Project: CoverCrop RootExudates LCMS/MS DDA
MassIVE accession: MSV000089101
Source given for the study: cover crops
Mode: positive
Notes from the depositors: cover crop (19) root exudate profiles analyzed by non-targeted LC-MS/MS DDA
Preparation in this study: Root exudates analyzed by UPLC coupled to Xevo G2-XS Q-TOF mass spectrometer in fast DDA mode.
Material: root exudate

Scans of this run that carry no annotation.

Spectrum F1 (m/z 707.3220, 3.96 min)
(707.3271 100) (477.2338 96) (231.0950 45) (221.1316 30) (658.8253 23) (333.0376 21) (249.1238 21) (428.1993 19) (346.1324 18) (525.2966 17) (478.2281 15) (537.2501 15) (420.0896 15) (232.1041 14)

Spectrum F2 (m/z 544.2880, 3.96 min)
(382.2632 100) (329.1617 53) (493.2271 32) (386.8464 30) (462.0530 30) (531.0365 29) (172.0750 27) (232.1378 26) (173.1111 25) (267.0999 25) (527.6280 25) (225.1718 24) (286.1542 24) (395.1840 24)

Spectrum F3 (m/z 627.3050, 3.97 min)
(143.1275 100) (461.1575 64) (490.0956 64) (536.9598 63) (201.1226 55) (417.0987 54) (567.2293 53) (404.1691 51) (582.2606 46) (254.1772 44) (457.2409 43) (521.0814 43) (259.0971 42) (611.2982 42)

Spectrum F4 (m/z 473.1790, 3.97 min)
(433.7174 100) (199.1814 71) (125.0422 70) (413.1887 57) (456.2661 49) (310.0976 47) (311.1406 46) (288.2134 45) (273.0911 43) (283.0679 41) (353.1837 41) (280.1457 40) (337.0814 39) (437.1468 37)

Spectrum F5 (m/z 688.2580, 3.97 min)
(494.1914 100) (441.2413 70) (342.1660 69) (495.1953 41) (535.2560 23) (249.1126 19) (394.1370 16) (187.1111 15) (329.1110 14) (342.1161 14) (526.2242 14) (462.1685 13) (362.1551 11) (639.2737 11)

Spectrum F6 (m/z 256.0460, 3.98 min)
(186.1012 100) (182.0681 35) (146.0791 22) (211.0641 21) (109.1090 19) (201.0589 19) (168.1427 18) (211.0480 18) (142.0769 16) (183.0559 16) (188.0830 16) (119.0901 16) (171.0811 15) (172.0787 15)

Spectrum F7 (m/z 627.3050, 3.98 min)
(461.0546 100) (532.7177 94) (397.2416 91) (571.7884 91) (610.2993 86) (522.1899 77) (563.7704 74) (147.0482 70) (221.0944 70) (459.0572 70) (370.1540 69) (434.1515 69) (556.2328 67) (610.2582 67)

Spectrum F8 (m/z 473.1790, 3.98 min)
(455.2049 100) (256.0311 51) (262.2030 48) (191.0859 47) (372.0616 46) (326.1092 45) (160.0548 41) (231.0993 41) (86.0955 39) (243.1295 39) (117.0690 38) (247.0591 38) (414.2249 36) (312.0207 34)

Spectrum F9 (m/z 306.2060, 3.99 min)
(148.1182 100) (148.1101 62) (224.1419 62) (107.0859 57) (166.1276 48) (84.0482 47) (206.1946 47) (166.1178 37) (182.1561 34) (191.0902 33) (206.0470 33) (124.1093 31) (94.0742 31) (117.0771 30)

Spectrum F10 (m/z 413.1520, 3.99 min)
(251.1269 100) (378.2860 100) (85.0327 93) (115.0431 90) (178.0759 88) (167.0778 82) (100.1129 68) (97.0352 63) (207.0642 63) (127.0400 59) (215.1570 54) (396.2491 52) (332.1367 52) (269.1449 51)

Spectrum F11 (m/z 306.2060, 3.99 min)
(148.1134 100) (306.2047 76) (166.1228 75) (248.1982 60) (288.2070 59) (107.0875 55) (191.0807 43) (206.1966 42) (83.0870 40) (84.0437 40) (288.1903 37) (121.0843 33) (149.0951 32) (124.1140 29)

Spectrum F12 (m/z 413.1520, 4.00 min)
(378.2745 100) (360.2693 27) (396.2611 25) (397.2304 21) (85.0345 18) (275.1827 17) (97.0308 17) (287.0970 17) (357.1204 17) (251.1288 16) (261.1443 16) (86.1023 16) (303.0744 15) (201.1300 15)

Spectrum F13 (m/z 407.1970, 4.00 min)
(257.1288 100) (191.0853 27) (257.1418 24) (120.0819 18) (280.1999 15) (84.0463 14) (258.1306 14) (336.2249 13) (258.1412 12) (325.1543 12) (139.0840 10) (306.8467 10) (240.1368 8) (363.3341 8)

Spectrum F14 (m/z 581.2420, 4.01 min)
(549.2369 100) (550.2393 27) (209.1354 7) (209.1245 6) (138.0895 4) (475.2612 4) (413.1642 4) (104.1076 3) (414.1127 3) (435.2455 3) (110.0777 3) (198.1371 3) (506.1891 3) (386.1827 3)

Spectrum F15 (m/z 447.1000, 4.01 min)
(269.0819 100) (147.0453 24) (270.0858 16) (301.0565 7) (430.2302 2) (215.0626 2) (340.1552 2) (343.1040 2) (285.1075 2) (220.0459 2)

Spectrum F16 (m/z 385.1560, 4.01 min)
(119.0513 100) (91.0550 90) (184.1342 68) (270.0831 46) (326.1866 41) (149.0677 36) (268.2159 36) (350.2441 34) (226.0967 32) (119.0418 32) (327.1392 31) (202.1012 30) (255.1281 30) (114.0910 29)

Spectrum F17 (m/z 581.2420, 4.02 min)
(549.2267 100) (549.2528 70) (209.1291 30) (550.2481 26) (210.1673 24) (184.0680 21) (550.2249 19) (287.0606 18) (435.9755 15) (563.2065 14) (120.0874 14) (211.1485 12) (263.1305 12) (523.7794 12)

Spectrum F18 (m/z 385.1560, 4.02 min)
(147.0477 100) (164.0732 100) (119.0467 73) (145.0286 70) (129.0741 59) (119.0529 58) (161.0590 57) (114.0949 53) (283.0858 49) (367.1215 44) (349.2160 43) (169.1480 40) (91.0554 38) (189.0868 37)

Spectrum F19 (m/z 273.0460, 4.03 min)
(199.0763 100) (137.0240 52) (107.0508 22) (181.0665 20) (137.0332 8) (254.0520 6) (200.0809 6) (145.1095 5) (256.1421 4) (182.0662 4) (171.0845 4) (135.0454 4) (157.0601 3) (152.0622 3)

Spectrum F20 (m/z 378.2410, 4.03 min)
(360.2676 100) (246.1884 47) (290.2141 30) (361.2643 18) (223.1319 18) (289.1877 17) (246.2083 15) (236.1312 15) (320.1863 13) (378.2454 13) (342.2703 13) (200.0803 12) (168.1447 12) (361.2103 11)

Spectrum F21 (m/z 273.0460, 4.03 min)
(199.0768 100) (137.0246 70) (107.0511 28) (181.0658 12) (200.0806 7) (138.0299 6) (200.0925 4) (152.0619 3) (95.0516 3) (129.0772 3) (191.0830 2) (254.0528 2) (192.1106 2) (149.0945 2)

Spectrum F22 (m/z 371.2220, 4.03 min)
(86.0978 100) (175.1183 74) (196.1475 52) (242.1568 45) (72.0838 39) (139.1174 36) (185.1649 35) (158.0922 29) (225.1220 27) (271.1671 24) (157.1216 23) (272.1853 23) (131.1179 22) (93.0685 22)

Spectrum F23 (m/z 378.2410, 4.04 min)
(360.2631 100) (161.1268 20) (342.2554 14) (187.0585 14) (333.1416 13) (100.0483 13) (197.0964 12) (290.2218 12) (165.1242 11) (343.2372 11) (361.2648 11) (119.0944 11) (148.1118 11) (211.0731 11)

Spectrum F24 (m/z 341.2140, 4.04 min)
(324.2165 100) (72.0809 60) (262.2186 55) (98.0632 54) (147.1170 46) (264.2013 38) (324.2354 37) (175.1145 36) (236.2003 35) (133.1007 29) (147.0837 29) (262.2313 26) (81.0723 25) (288.2003 23)

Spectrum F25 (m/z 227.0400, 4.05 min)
(181.0667 100) (199.0781 82) (128.0636 33) (153.0741 26) (143.0870 19) (80.0634 14) (128.0352 13) (200.0898 12) (115.0587 12) (127.0547 11) (197.0538 11) (182.0674 10) (209.1027 10) (131.0587 10)

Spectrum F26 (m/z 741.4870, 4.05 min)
(271.0601 100) (197.0424 52) (487.7314 44) (309.1017 42) (693.7529 39) (733.3435 37) (619.3173 34) (732.3569 30) (299.1845 30) (417.1517 26) (565.8497 26) (709.2402 26) (292.0965 25) (652.9943 25)

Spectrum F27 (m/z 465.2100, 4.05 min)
(184.0749 100) (120.0843 61) (295.1512 41) (386.2628 31) (337.1807 31) (447.2847 30) (351.8810 23) (108.0811 23) (421.2100 22) (112.1160 20) (431.2477 20) (234.1155 19) (301.0647 19) (383.2264 18)

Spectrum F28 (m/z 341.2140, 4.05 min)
(324.2185 100) (72.0811 64) (262.2179 61) (189.1281 41) (107.0872 36) (135.0800 31) (147.1183 28) (306.2062 26) (264.1941 24) (263.2225 24) (206.1548 23) (171.1156 23) (217.1249 22) (324.2012 22)

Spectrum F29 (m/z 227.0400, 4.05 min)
(199.0745 100) (181.0654 91) (153.0684 34) (128.0329 32) (182.0742 30) (197.0613 21) (154.0746 18) (153.0828 16) (200.0783 15) (170.0906 15) (157.0762 13) (83.0905 12) (141.0674 12) (107.0503 11)

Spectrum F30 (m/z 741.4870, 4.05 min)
(741.4905 100) (122.0625 24) (539.1772 18) (463.0955 17) (514.2487 15) (566.2822 14) (272.1696 13) (719.7852 13) (308.0940 13) (320.2070 13) (172.0786 12) (471.0868 12) (478.2095 12) (689.2422 12)

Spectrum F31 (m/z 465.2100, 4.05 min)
(184.0755 100) (448.2008 33) (173.1302 27) (295.1453 22) (121.0366 21) (130.0765 20) (86.0953 19) (120.0912 19) (350.1783 19) (187.1032 18) (313.1345 18) (152.0530 17) (216.1473 17) (166.0755 17)

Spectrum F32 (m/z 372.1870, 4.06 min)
(328.1904 100) (298.1782 38) (329.2082 25) (328.2039 25) (312.1541 24) (270.1479 22) (282.1806 20) (327.1773 19) (252.1762 17) (146.1014 16) (312.1685 15) (270.1628 15) (238.1709 15) (310.1963 11)

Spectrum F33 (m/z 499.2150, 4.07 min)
(185.1331 100) (141.0959 95) (200.1162 89) (235.1117 82) (463.2032 81) (453.7389 77) (156.1127 74) (305.0618 73) (225.0336 73) (395.2186 73) (310.0460 64) (243.1490 63) (384.1184 63) (269.1072 60)

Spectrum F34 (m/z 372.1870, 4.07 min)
(328.1945 100) (298.1809 38) (327.1832 36) (326.2155 24) (270.1556 17) (354.1958 14) (215.0590 12) (135.1070 12) (329.1940 12) (163.1038 11) (238.1640 11) (312.1656 10) (308.2074 10) (310.1855 10)

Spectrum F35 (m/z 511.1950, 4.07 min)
(471.0917 100) (104.1062 55) (410.7023 50) (184.0754 44) (133.1073 39) (471.1050 37) (365.1553 34) (408.1851 33) (419.2298 33) (340.2531 33) (347.2466 30) (481.2283 29) (359.1439 26) (403.1845 26)

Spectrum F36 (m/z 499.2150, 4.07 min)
(395.1732 100) (175.0793 65) (448.7728 58) (250.1065 55) (453.2664 54) (213.1716 51) (422.2522 51) (208.0712 45) (272.0851 45) (481.2413 45) (172.0782 44) (285.1575 42) (296.0280 42) (417.1292 42)

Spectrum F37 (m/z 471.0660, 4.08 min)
(185.0421 100) (309.0366 76) (308.0313 33) (186.0469 9) (310.0443 3) (184.0725 3) (454.2264 2) (114.0565 2)

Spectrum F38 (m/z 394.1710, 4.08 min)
(377.1655 100) (166.0735 87) (166.0838 54) (102.0606 48) (120.0814 47) (376.1967 42) (149.0212 39) (261.1922 32) (334.2094 32) (307.1614 32) (257.0677 30) (360.1423 29) (214.0592 29) (140.0638 27)

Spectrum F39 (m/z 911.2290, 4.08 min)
(428.1748 100) (829.8635 95) (741.8226 77) (748.3593 76) (848.3326 75) (625.1745 63) (625.1937 61) (875.4197 54) (624.1738 52) (692.2938 51) (697.8229 51) (820.8939 49) (904.3517 47) (675.3325 46)

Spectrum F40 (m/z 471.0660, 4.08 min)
(185.0432 100) (309.0363 83) (308.0293 32) (310.0419 10) (224.0759 3) (186.0429 3) (310.0541 3) (231.1258 3) (453.2752 3) (443.1092 3) (309.1062 2) (177.0265 2) (288.2094 2) (454.2366 2)

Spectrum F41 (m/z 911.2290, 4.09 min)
(911.2394 100) (866.9249 17) (832.2892 16) (894.3365 12) (868.2991 11) (748.8552 11) (741.2360 10) (466.2431 10) (904.4314 10) (438.0133 10) (625.2087 9) (634.7712 9) (778.2540 8) (785.3639 8)

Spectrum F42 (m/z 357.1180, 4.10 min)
(172.0421 100) (204.0654 66) (339.1422 8) (224.1457 8) (126.0701 6) (144.0503 6) (100.1201 6) (173.0561 5) (325.0027 5) (205.0685 5) (202.0153 5) (286.1233 5) (340.1005 5) (312.0482 5)

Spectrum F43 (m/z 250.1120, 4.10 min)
(151.0395 100) (149.0255 54) (232.1698 12) (185.0370 11) (124.0774 9) (79.0580 8) (105.0714 8) (91.0535 7) (91.0582 7) (120.0870 7) (204.1381 6) (135.1097 6) (106.0666 6) (93.0370 6)

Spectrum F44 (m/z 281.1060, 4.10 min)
(200.0719 100) (267.0579 14) (224.2029 13) (239.0695 12) (264.2329 11) (182.0691 11) (182.0584 9) (154.0655 7) (149.0951 6) (267.0443 5) (172.0707 5) (239.0594 5) (236.0922 4) (83.0862 4)

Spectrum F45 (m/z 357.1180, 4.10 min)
(172.0405 100) (204.0636 85) (172.0512 46) (204.0755 36) (100.1171 22) (173.0429 18) (205.0720 17) (116.0505 15) (217.0777 13) (151.0911 11) (184.0761 10) (247.0922 10) (311.0956 10) (286.0687 10)

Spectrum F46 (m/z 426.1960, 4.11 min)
(184.0732 100) (409.1854 60) (273.1260 40) (104.1089 33) (408.2307 31) (233.1186 30) (409.1682 23) (408.2143 19) (185.0788 18) (85.0836 17) (344.9816 17) (274.1417 14) (133.1029 14) (223.0881 14)

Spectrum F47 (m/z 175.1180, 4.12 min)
(91.0552 100) (119.0848 63) (145.0991 59) (105.0717 44) (128.0621 26) (117.0746 26) (133.0990 23) (131.0891 23) (117.0673 23) (118.0693 22) (146.0950 21) (103.0577 19) (131.0807 18) (145.1072 18)

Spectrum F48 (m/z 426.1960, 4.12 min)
(184.0757 100) (409.1751 74) (104.1066 53) (195.0616 27) (273.1232 22) (105.0716 21) (323.9771 21) (184.0652 20) (86.0965 20) (175.0463 19) (381.1800 19) (181.1113 19) (344.1290 19) (409.1432 19)

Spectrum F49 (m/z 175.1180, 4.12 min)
(119.0858 100) (133.1036 91) (105.0722 71) (91.0558 65) (145.1082 47) (145.0986 38) (129.0713 30) (79.0603 25) (131.0867 23) (117.0713 22) (103.0560 22) (117.0663 17) (105.0641 16) (147.1178 15)

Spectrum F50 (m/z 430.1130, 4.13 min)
(151.0398 100) (278.1043 90) (189.0554 69) (285.0229 59) (253.0513 53) (241.0536 46) (252.1222 45) (218.0937 27) (268.0643 17) (254.0564 16) (243.0654 16) (236.0924 16) (218.0783 14) (273.0230 12)

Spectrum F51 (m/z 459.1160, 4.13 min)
(161.0612 100) (178.0868 35) (146.0590 14) (133.0664 9) (146.0668 7) (128.0532 6) (160.0727 6) (192.0685 5) (268.0665 5) (147.0620 5) (162.0693 4) (165.0829 4) (229.1179 3) (442.2364 3)

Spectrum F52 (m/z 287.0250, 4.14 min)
(153.0240 100) (121.0309 73) (165.0193 49) (153.0139 40) (213.0614 30) (241.0585 24) (217.0298 20) (137.0057 19) (137.0175 19) (241.0467 17) (185.0680 17) (256.0191 15) (203.0816 15) (231.0636 15)

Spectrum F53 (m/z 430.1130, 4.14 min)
(151.0388 100) (278.1037 94) (189.0562 59) (285.0237 49) (252.1212 40) (253.0519 28) (243.0669 24) (314.0524 21) (215.0711 20) (177.0312 20) (279.1088 18) (254.0629 16) (218.0770 16) (270.0793 15)

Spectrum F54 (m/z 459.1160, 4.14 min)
(161.0601 100) (178.0905 47) (146.0586 28) (161.0696 23) (133.0675 15) (146.0685 8) (95.0580 7) (178.0776 6) (118.0636 6) (162.0709 6) (128.0493 6) (354.6877 6) (160.0719 5) (441.2650 4)

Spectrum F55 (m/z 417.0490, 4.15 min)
(241.0506 100) (268.0607 68) (280.0627 48) (314.0511 47) (242.0558 30) (308.0497 21) (213.0568 20) (273.0208 19) (281.0667 16) (206.0278 11) (261.0537 10) (269.0658 9) (315.0510 9) (282.0742 9)

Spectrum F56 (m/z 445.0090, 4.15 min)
(370.0054 100) (399.0299 66) (342.0126 58) (314.0142 57) (371.0106 21) (400.0320 18) (344.0202 17) (286.0174 10) (315.0173 10) (410.2692 9) (343.0075 6) (388.0134 6) (86.1002 5) (174.0909 5)

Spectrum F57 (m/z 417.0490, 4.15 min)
(241.0508 100) (268.0618 55) (280.0605 48) (314.0504 38) (242.0590 29) (273.0219 18) (281.0679 16) (213.0554 15) (282.0765 13) (261.0504 13) (308.0468 12) (273.0343 8) (384.0928 7) (206.0267 6)

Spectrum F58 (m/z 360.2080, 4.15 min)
(211.1312 100) (177.1422 51) (147.1222 49) (278.1469 47) (120.0809 46) (234.1530 46) (156.1056 43) (81.0325 43) (157.1022 41) (155.1125 40) (289.1834 38) (134.0889 34) (134.0717 33) (137.1055 32)

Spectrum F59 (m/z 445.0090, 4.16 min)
(369.9998 100) (314.0135 77) (342.0085 61) (399.0292 50) (388.0125 20) (344.0222 15) (371.0040 14) (370.0211 12) (343.0096 12) (400.0251 9) (286.0245 9) (86.0977 8) (427.2498 8) (371.2447 7)

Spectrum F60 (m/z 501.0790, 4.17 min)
(301.0950 100) (373.7472 87) (466.3258 76) (291.0803 68) (206.1309 65) (333.0633 64) (133.1008 60) (230.0817 59) (484.1386 58) (303.0899 54) (339.2410 54) (422.1578 53) (191.0313 52) (121.0876 51)

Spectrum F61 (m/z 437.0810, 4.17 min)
(247.0441 100) (191.0775 46) (191.0695 44) (420.1884 28) (378.2578 15) (183.0757 15) (309.1418 14) (129.1082 14) (420.2315 14) (392.2857 12) (118.0727 12) (391.0684 11) (255.0478 11) (248.0896 10)

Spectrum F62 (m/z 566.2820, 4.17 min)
(566.2873 100) (184.0738 92) (104.1053 77) (522.3256 61) (405.1869 45) (117.0209 44) (523.3325 41) (104.1118 38) (462.2529 35) (184.0816 34) (548.2871 34) (435.1556 32) (157.0363 31) (506.2936 28)

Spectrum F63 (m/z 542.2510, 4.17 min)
(362.2426 100) (226.2039 44) (362.2265 43) (299.0949 39) (372.7230 35) (457.1599 34) (244.1093 29) (381.2458 27) (440.2172 26) (341.2388 25) (181.0566 25) (223.1129 25) (482.1213 25) (493.1809 25)

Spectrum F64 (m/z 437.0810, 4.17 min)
(247.0406 100) (248.0478 40) (191.0719 36) (419.2617 29) (405.1164 26) (247.0541 22) (397.1981 22) (420.1003 22) (359.1664 21) (391.2261 21) (323.1105 19) (221.0908 18) (291.1417 17) (154.1423 17)

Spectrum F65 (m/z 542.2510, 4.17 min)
(234.1114 100) (524.2857 62) (471.1207 53) (282.1909 51) (362.2319 51) (352.1905 50) (471.2845 46) (321.1995 45) (296.2146 44) (394.1156 44) (182.1205 42) (507.2646 41) (146.0688 37) (150.0919 37)

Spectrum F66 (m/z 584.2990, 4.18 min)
(184.0737 100) (566.3080 46) (104.1071 43) (104.1160 11) (548.3049 7) (452.2408 6) (412.2088 5) (450.2258 5) (530.3052 5) (389.1995 5) (567.3213 4) (567.3004 3) (424.1756 3) (105.1125 3)

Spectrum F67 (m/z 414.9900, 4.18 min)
(240.0438 100) (312.0324 27) (284.0423 16) (312.0453 12) (268.0611 9) (306.0385 7) (295.0355 7) (313.0350 6) (241.0411 5) (241.0507 5) (340.0135 5) (340.0331 4) (260.0228 4) (316.0999 4)

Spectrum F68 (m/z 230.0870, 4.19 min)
(198.0919 100) (199.0978 14) (157.0645 11) (171.1250 9) (183.0672 9) (81.0531 7) (105.0689 7) (215.0982 6) (216.1732 6) (148.0053 6) (84.0585 5) (198.9824 5) (175.1192 5) (131.0794 5)

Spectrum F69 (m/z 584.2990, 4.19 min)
(184.0737 100) (566.3132 48) (104.1080 46) (584.3051 16) (548.3007 15) (450.2276 12) (452.2484 10) (567.3212 5) (185.0747 5) (273.1230 5) (567.2972 4) (229.1506 3) (422.1756 3) (567.3567 3)

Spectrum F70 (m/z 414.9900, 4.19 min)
(240.0423 100) (312.0332 21) (284.0364 13) (295.0320 10) (241.0455 8) (268.0569 6) (296.0344 4) (306.0333 3) (268.0714 3) (242.0578 3) (267.0495 3) (250.0508 2) (340.0266 2) (241.0565 2)

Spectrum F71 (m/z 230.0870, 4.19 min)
(198.0910 100) (198.1032 25) (84.0038 17) (183.0710 15) (131.0495 13) (209.1029 11) (199.0886 9) (91.0511 9) (129.0686 9) (135.0907 8) (201.0646 8) (123.0538 7) (102.0539 7) (133.0921 7)

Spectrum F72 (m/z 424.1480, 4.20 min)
(209.1177 100) (283.1565 45) (163.1115 25) (210.1217 17) (135.1160 12) (252.1597 12) (407.2589 10) (181.1218 7) (406.2284 6) (121.0998 5) (212.1063 4) (406.1796 4) (191.1099 4) (135.1217 4)

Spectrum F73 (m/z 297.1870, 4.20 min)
(261.1987 100) (279.2137 44) (279.1985 11) (110.0857 8) (280.2189 8) (207.1512 7) (90.0423 7) (109.0827 7) (279.1517 7) (83.0660 7) (215.0972 7) (131.0216 6) (148.1249 6) (280.2063 6)

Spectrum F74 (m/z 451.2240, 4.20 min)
(247.1906 100) (189.1295 70) (86.0947 68) (265.1216 58) (363.1865 57) (191.0834 55) (434.2254 54) (236.0425 51) (433.1976 50) (433.2186 50) (393.0128 44) (289.0939 40) (434.1207 39) (129.1046 38)

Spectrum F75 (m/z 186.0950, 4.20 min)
(171.1046 100) (91.0552 22) (156.0783 14) (172.1149 13) (170.1000 12) (159.0454 12) (129.0757 8) (158.1176 8) (129.0683 7) (115.0569 6) (128.0730 6) (157.0645 6) (171.0726 5) (105.0719 5)

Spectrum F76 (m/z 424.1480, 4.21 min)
(209.1182 100) (163.1154 27) (283.1606 19) (283.1482 15) (263.1937 9) (181.1232 9) (210.1200 8) (363.1148 7) (93.0756 5) (175.0916 5) (145.1087 5) (410.1186 5) (121.1032 5) (389.1203 4)

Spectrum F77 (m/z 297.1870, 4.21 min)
(279.2051 100) (261.1949 55) (262.2007 24) (119.0899 23) (280.1602 17) (135.0978 16) (133.0672 16) (119.0805 16) (140.1120 14) (279.0915 14) (124.1130 14) (181.0677 14) (167.0928 13) (270.0576 12)

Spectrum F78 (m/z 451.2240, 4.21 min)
(451.2181 100) (247.1806 70) (407.1747 70) (184.0822 69) (259.1913 68) (306.1585 58) (245.1325 52) (279.1993 51) (328.1685 49) (392.1705 46) (251.0763 45) (253.0880 45) (305.1634 45) (434.2708 43)

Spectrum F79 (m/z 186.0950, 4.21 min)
(171.1060 100) (170.1025 15) (115.0589 13) (130.0356 7) (91.0547 6) (129.0695 6) (143.0814 4) (144.0579 4) (116.0618 4) (144.0498 4) (126.0998 3) (128.0647 3) (156.0902 3) (128.0524 3)

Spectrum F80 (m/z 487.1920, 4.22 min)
(333.0797 100) (334.0847 8) (335.0956 6) (429.1337 5) (334.0962 5) (305.1310 3) (428.1351 3) (177.0632 3) (470.2292 3) (120.0833 2) (464.0803 2) (452.0919 2)

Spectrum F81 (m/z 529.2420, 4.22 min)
(184.0740 100) (104.1065 97) (511.3028 70) (275.0957 67) (257.1010 62) (408.2135 60) (439.2310 59) (224.2123 57) (345.1346 55) (495.2663 52) (410.2131 48) (511.1822 47) (263.0808 42) (366.1267 41)

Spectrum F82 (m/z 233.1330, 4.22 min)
(106.0664 100) (133.0760 93) (133.0863 26) (151.0939 13) (151.0848 11) (145.0639 9) (105.0689 8) (107.0560 6) (117.0717 6) (189.1107 6) (135.1073 5) (120.0813 5) (215.1617 5) (190.0699 5)

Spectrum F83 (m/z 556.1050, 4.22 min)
(432.0722 100) (496.1115 32) (510.1274 26) (497.1113 18) (271.0621 18) (286.0766 17) (432.1025 16) (443.1888 14) (496.0902 14) (513.1780 13) (539.3740 13) (352.1776 13) (446.0842 13) (213.0688 13)

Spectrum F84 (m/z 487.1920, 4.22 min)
(333.0814 100) (335.1005 17) (99.0510 7) (334.0899 5) (329.1730 4) (370.2472 4) (227.0128 4) (180.1434 3) (86.1023 3) (305.1704 3) (469.2638 3) (334.2415 3) (91.0271 3) (273.1786 3)

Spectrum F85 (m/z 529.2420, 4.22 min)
(512.2551 100) (383.1751 96) (129.0993 84) (184.0809 79) (330.1370 76) (219.1035 75) (263.0815 75) (136.0865 72) (104.1106 70) (470.1760 70) (254.1501 68) (97.0407 65) (237.1933 63) (469.2150 61)

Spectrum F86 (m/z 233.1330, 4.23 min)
(133.0761 100) (106.0731 37) (106.0649 34) (151.0920 22) (151.0837 9) (107.0626 7) (205.0767 6) (134.0783 6) (113.0808 6) (105.0793 5) (91.0581 5) (134.0576 4) (145.0261 4) (79.0553 4)

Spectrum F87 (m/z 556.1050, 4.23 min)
(432.0734 100) (496.1049 75) (286.0807 56) (433.0804 51) (319.1464 30) (436.0369 30) (538.1135 29) (340.1997 28) (538.1399 28) (379.1487 27) (514.2096 26) (539.2714 24) (224.1360 23) (147.1178 22)

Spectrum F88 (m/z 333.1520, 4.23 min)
(159.0563 100) (315.1712 90) (297.1592 33) (160.0626 10) (316.1722 9) (269.1646 7) (298.2846 7) (185.0730 6) (201.0945 5) (173.0950 4) (183.0853 3) (316.1911 3) (191.0965 3) (135.0685 3)

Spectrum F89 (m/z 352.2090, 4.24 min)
(280.1998 100) (248.1035 54) (280.1864 54) (149.0236 50) (152.1113 43) (276.2132 43) (307.1360 34) (125.0980 33) (238.0657 33) (334.2338 32) (129.0691 32) (133.1072 31) (201.1317 31) (238.1015 28)

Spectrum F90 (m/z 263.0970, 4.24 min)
(165.0549 100) (100.1116 19) (181.0565 14) (137.0598 14) (246.1549 13) (119.0889 13) (120.0869 13) (91.0534 11) (147.0720 11) (72.0830 11) (218.0927 11) (175.0479 10) (232.1448 10) (127.0097 9)

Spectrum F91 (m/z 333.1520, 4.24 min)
(159.0565 100) (315.1706 75) (297.1588 45) (315.1882 17) (229.0858 14) (211.0752 13) (201.1042 12) (160.0643 11) (173.0967 10) (316.1764 10) (201.0916 8) (298.2779 7) (229.0950 6) (185.0723 6)
